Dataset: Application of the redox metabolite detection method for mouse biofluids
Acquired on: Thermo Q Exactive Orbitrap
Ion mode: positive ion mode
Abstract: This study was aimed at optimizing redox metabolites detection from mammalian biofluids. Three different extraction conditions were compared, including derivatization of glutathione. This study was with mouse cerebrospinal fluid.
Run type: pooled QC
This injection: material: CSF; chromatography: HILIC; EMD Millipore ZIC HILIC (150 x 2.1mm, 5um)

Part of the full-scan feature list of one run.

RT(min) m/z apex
4.90 431.384 7.4e4
4.90 415.211 6.7e4
4.90 201.087 4.6e4
4.90 400.305 4.1e4
4.92 158.118 4.7e4
4.97 114.091 5.8e5
5.10 241.128 4.5e4
5.12 286.185 6.9e4
5.12 189.073 4.8e4
5.22 148.060 6.8e4
5.22 263.110 5.2e4
5.25 137.046 2.9e5
5.27 130.159 1.3e6
5.27 337.145 4.9e4
5.35 143.154 7.7e4
5.35 141.091 4.2e4
5.40 173.092 1.3e5
5.50 129.066 5.4e4
5.52 130.159 1.4e6
5.52 144.102 4.8e4
5.52 111.055 4.4e4
5.60 74.097 4.0e6
5.70 139.018 4.4e4
5.75 114.091 5.4e5
5.78 74.096 5.6e6
5.78 130.159 1.3e6
5.88 204.123 8.8e4
5.95 135.102 4.3e5
5.95 139.119 1.6e5
5.95 137.046 1.0e5
5.95 139.018 5.9e4
5.98 74.096 5.4e6
5.98 130.159 1.3e6
5.98 171.149 1.0e6
6.10 74.096 5.4e6
6.10 130.159 1.3e6
6.10 118.086 1.4e5
6.15 156.072 1.7e5
6.15 138.049 4.9e4
6.18 150.058 6.7e4
6.18 189.087 6.0e4
6.18 205.097 4.2e4
6.23 170.970 5.5e4
6.25 233.003 5.7e4
6.33 139.050 1.6e5
6.33 203.103 1.2e5
6.35 129.139 4.1e4
6.38 139.018 5.7e4
6.46 130.159 1.1e6
6.53 114.091 5.5e5
6.56 74.096 5.9e6
6.56 139.018 6.4e4
6.58 174.998 6.8e4
6.68 171.149 1.0e6
6.68 114.091 5.4e5
6.71 244.932 5.0e4
6.76 74.096 5.3e6
6.76 139.018 6.6e4
6.78 130.159 1.3e6
6.78 114.091 5.7e5
6.91 197.165 1.1e5
6.91 170.165 5.6e4
6.93 74.096 6.1e6
6.93 114.091 5.4e5
7.01 234.917 6.3e4
7.01 322.910 4.2e4
7.03 400.254 4.6e4
7.06 124.100 7.6e4
7.08 130.159 1.3e6
7.08 114.091 5.3e5
7.08 98.984 6.0e4
7.11 120.066 5.2e4
7.13 168.946 4.8e4
7.18 130.159 1.3e6
7.18 135.102 4.1e5
7.21 114.091 5.5e5
7.21 155.154 1.7e5
7.33 114.091 5.5e5
7.33 135.102 4.3e5
7.36 74.096 4.7e6
7.36 150.998 4.3e4
7.39 116.071 6.2e4
7.39 202.922 4.7e4
7.41 139.018 7.6e4
7.44 171.149 9.8e5
7.44 128.953 6.0e5
7.44 122.084 5.9e5
7.44 144.927 1.2e5
7.46 90.091 6.5e4
7.51 192.108 1.9e5
7.51 115.123 1.1e5
7.51 182.081 7.4e4
7.51 145.100 5.3e4
7.56 130.159 1.3e6
7.59 197.975 5.6e4
7.61 236.014 1.7e5
7.61 139.018 7.2e4
7.61 186.944 4.2e4
7.69 122.081 7.8e4
7.79 74.096 6.5e6
7.79 114.091 5.9e5
7.79 135.102 4.5e5
7.81 209.003 1.6e5
7.86 185.159 6.6e4
7.89 203.066 5.2e4
7.91 580.322 5.1e4
7.96 162.112 2.9e5
7.96 80.948 6.6e4
7.96 89.035 5.8e4
7.96 160.133 4.4e4
7.96 588.446 4.1e4
7.99 74.097 6.3e6
7.99 183.162 1.6e5
7.99 296.925 4.5e4
8.01 130.159 1.4e6
8.01 111.092 1.9e5
8.01 172.067 9.5e4
8.01 440.943 8.8e4
8.01 214.091 8.6e4
8.01 183.149 7.7e4
8.01 414.006 7.0e4
8.01 166.053 4.1e4
8.04 74.096 6.9e6
8.09 74.097 5.1e6
8.09 181.008 6.2e5
8.09 339.027 1.0e5
8.09 238.967 7.9e4
8.09 196.982 4.5e4
8.09 317.033 4.1e4
8.11 284.982 7.7e4
8.14 565.999 4.3e4
8.16 162.998 4.6e4
8.19 192.050 1.4e5
8.21 74.097 5.7e6
8.21 139.018 7.7e4
8.24 130.159 1.4e6
8.27 74.096 7.0e6
8.27 236.014 1.1e5
8.29 74.094 4.1e4
8.37 130.159 1.2e6
8.39 205.068 1.1e5
8.42 144.927 1.0e5
8.42 234.917 5.6e4
8.44 168.946 4.1e4
8.47 130.159 1.3e6
8.47 128.953 6.1e5
8.47 202.922 6.8e4
8.49 186.944 5.3e4
8.54 203.066 7.2e4
8.57 310.113 6.0e4
8.57 136.950 4.1e4
8.62 130.159 1.2e6
8.64 139.018 1.1e5
8.67 125.076 4.2e4
8.69 120.065 9.5e4
8.69 204.056 4.5e4
8.72 441.162 2.8e6
8.72 214.032 2.5e5
8.72 186.160 6.5e4
8.72 146.165 4.8e4
8.74 187.069 7.3e4
8.74 106.086 4.8e4
8.74 178.059 4.6e4
8.79 242.985 1.3e5
8.82 277.994 4.2e4
8.84 156.077 9.3e5
8.84 110.071 4.4e4
8.87 74.096 8.0e6
8.87 165.088 1.4e6
8.87 114.091 5.6e5
8.87 419.017 2.8e5
8.87 118.079 1.6e5
8.87 250.051 1.3e5
8.87 493.350 5.7e4
8.87 164.085 5.7e4
8.87 380.241 5.5e4
8.87 307.026 4.8e4
8.89 418.009 1.2e5
8.89 236.977 9.9e4
8.89 222.006 7.4e4
8.89 434.991 4.6e4
8.94 133.074 5.4e4
8.94 281.029 5.2e4
8.94 588.024 4.5e4
8.97 132.077 4.9e6
8.97 203.052 6.5e5
8.97 130.050 4.8e5
8.97 190.107 3.0e5
8.97 90.055 1.2e5
8.97 261.121 9.5e4
8.97 244.079 8.3e4
8.97 521.381 7.4e4
8.97 230.027 6.9e4
8.99 234.077 6.9e5
8.99 104.071 5.0e5
8.99 232.042 4.0e5
8.99 387.070 1.3e5
9.02 147.076 2.7e6
9.02 581.054 8.1e4
9.02 174.040 6.5e4
9.02 86.060 6.4e4
9.02 301.998 6.1e4
9.02 281.013 4.6e4
9.02 284.028 4.6e4
9.04 199.021 3.6e6
9.04 383.039 1.4e6
9.04 219.995 6.3e5
9.04 135.102 4.4e5
9.04 391.018 3.7e5
9.04 375.040 3.4e5
9.04 302.994 2.6e5
9.04 567.050 2.5e5
9.04 276.998 1.9e5
9.04 373.037 1.8e5
9.04 258.110 1.7e5
9.04 141.018 1.4e5
9.04 240.047 8.5e4
9.04 405.020 7.7e4
9.04 589.032 7.2e4
9.04 235.969 6.4e4
9.04 194.066 5.2e4
9.04 415.059 4.4e4
9.07 74.096 8.8e6
9.07 177.039 4.8e5
9.07 144.982 4.2e5
9.07 382.042 3.3e5
9.07 139.123 3.2e5
9.07 214.995 2.1e5
9.07 298.039 2.1e5
9.07 378.083 2.0e5
9.07 375.053 1.9e5
9.07 148.060 1.7e5
9.07 399.012 1.4e5
9.07 566.042 1.4e5
9.07 183.149 1.2e5
9.07 406.114 9.4e4
9.07 263.002 9.0e4
9.07 360.060 8.9e4
9.07 396.027 8.5e4
9.07 415.042 8.1e4
9.07 380.972 7.4e4
9.07 358.979 6.4e4
9.07 551.073 6.2e4
9.07 417.040 6.1e4
9.07 297.043 5.1e4
9.07 550.065 4.9e4
9.07 377.087 4.1e4
9.07 471.105 4.1e4
9.09 147.076 1.1e7
9.09 130.050 8.6e6
9.09 361.057 3.3e5
9.09 461.016 7.8e4
9.09 87.092 7.5e4
9.09 98.984 6.7e4
9.09 129.018 6.6e4
9.09 141.139 6.5e4
9.09 154.134 6.4e4
9.09 129.066 5.1e4
9.12 416.067 1.3e5
9.12 126.022 1.1e5
9.14 171.076 1.2e5
9.14 256.012 8.2e4
9.17 147.076 1.3e7
9.17 130.050 1.0e7
9.17 101.071 9.9e4
9.17 398.982 4.8e4
9.19 171.149 1.0e6
9.19 84.044 3.5e5
9.19 397.022 2.0e5
9.19 281.061 1.6e5
9.19 413.000 1.5e5
9.19 148.073 9.4e4
9.19 611.012 7.2e4
9.19 595.034 6.1e4
9.19 101.107 5.4e4
9.19 131.047 4.2e4
9.22 221.003 1.1e6
9.22 147.083 6.8e4
9.22 617.030 6.8e4
9.24 169.058 1.2e6
9.24 151.048 2.0e5
9.24 152.032 1.1e5
9.27 191.040 1.7e5
9.27 185.032 1.1e5
9.29 277.994 6.0e4
9.29 126.103 5.6e4
9.29 142.134 4.2e4
9.32 139.018 9.8e4
9.32 280.027 5.2e4
9.32 276.960 5.0e4
9.34 242.985 1.4e5
9.34 435.012 4.5e4
9.37 74.096 9.2e6
9.37 114.091 5.6e5
9.37 610.983 6.1e4
9.37 260.983 4.3e4
9.39 365.105 1.4e5
9.47 75.100 4.4e5
9.57 130.159 1.1e6
9.57 162.076 9.2e4
9.57 143.118 4.1e4
9.59 139.018 1.4e5
9.64 234.918 7.2e4
9.64 131.118 4.7e4
9.64 227.114 4.6e4
9.64 168.946 4.5e4
9.67 74.096 9.7e6
9.67 154.074 8.9e4
9.67 160.181 4.3e4
9.69 141.051 1.0e5
9.75 114.091 5.2e5
9.77 130.159 9.7e5
9.77 135.102 4.0e5
9.87 74.096 9.3e6
9.87 102.128 3.6e5
9.87 117.139 8.6e4
9.87 176.103 6.6e4
9.87 159.076 4.8e4
9.87 124.041 4.1e4
10.03 114.091 5.0e5
10.03 156.077 1.1e5
10.03 170.129 4.7e4
10.07 241.129 8.8e4
10.11 166.071 1.5e5
10.11 236.998 1.1e5
10.14 255.008 2.2e5
10.14 156.987 1.5e5
10.14 235.056 6.1e4
10.14 251.034 4.2e4
10.14 469.017 4.1e4
10.18 451.007 1.1e5
10.18 144.987 7.7e4
10.18 278.012 5.7e4
10.18 293.989 5.5e4
10.22 174.998 1.7e5
10.25 74.096 8.2e6
10.25 196.980 1.7e5
10.25 365.105 1.5e5
10.25 250.051 4.4e4
10.25 444.332 4.2e4
10.29 74.094 6.3e4
10.33 135.102 4.1e5
10.40 74.096 8.2e6
10.51 164.067 1.5e5
10.51 100.024 4.2e4
10.54 74.096 7.2e6
10.54 114.091 5.2e5
10.54 82.014 6.0e4
10.54 190.050 4.2e4
10.62 122.006 6.3e4
10.62 274.910 4.5e4
10.69 125.038 4.2e4
10.73 74.096 7.3e6
10.84 203.053 5.5e4
10.84 268.967 4.5e4
10.87 74.096 6.3e6
10.87 252.992 3.8e5
10.87 274.975 2.0e5
10.87 309.984 7.2e4
10.87 308.950 7.0e4
10.87 482.997 6.1e4
10.87 216.018 5.1e4
10.91 181.008 2.2e5
10.91 294.007 5.6e4
10.91 292.973 5.2e4
10.91 504.979 4.5e4
11.09 114.091 5.2e5
11.09 123.040 2.8e5
11.09 97.991 1.6e5
11.09 203.956 4.9e4
11.13 177.091 4.1e4
11.31 104.107 2.9e5
11.35 139.018 1.3e5
11.46 74.096 6.3e6
11.46 128.953 7.7e5
11.49 114.091 4.7e5
11.49 139.018 1.4e5
11.53 74.096 6.2e6
11.64 156.948 7.4e4
11.64 217.007 5.8e4
11.71 74.096 5.8e6
11.71 114.091 4.8e5
11.75 74.096 5.9e6
11.86 164.920 1.5e5
11.86 142.939 8.1e4
11.89 74.096 5.9e6
11.89 204.913 4.4e4
12.00 74.096 5.7e6
12.00 125.038 5.1e4
12.04 74.096 6.1e6
12.04 139.018 1.2e5
12.15 139.018 1.3e5
12.26 74.096 6.3e6
12.26 114.091 5.3e5
12.33 493.349 4.4e4
12.37 74.096 6.0e6
12.41 114.091 5.0e5
12.41 162.076 4.1e4
12.55 114.091 4.8e5
12.62 74.096 5.8e6
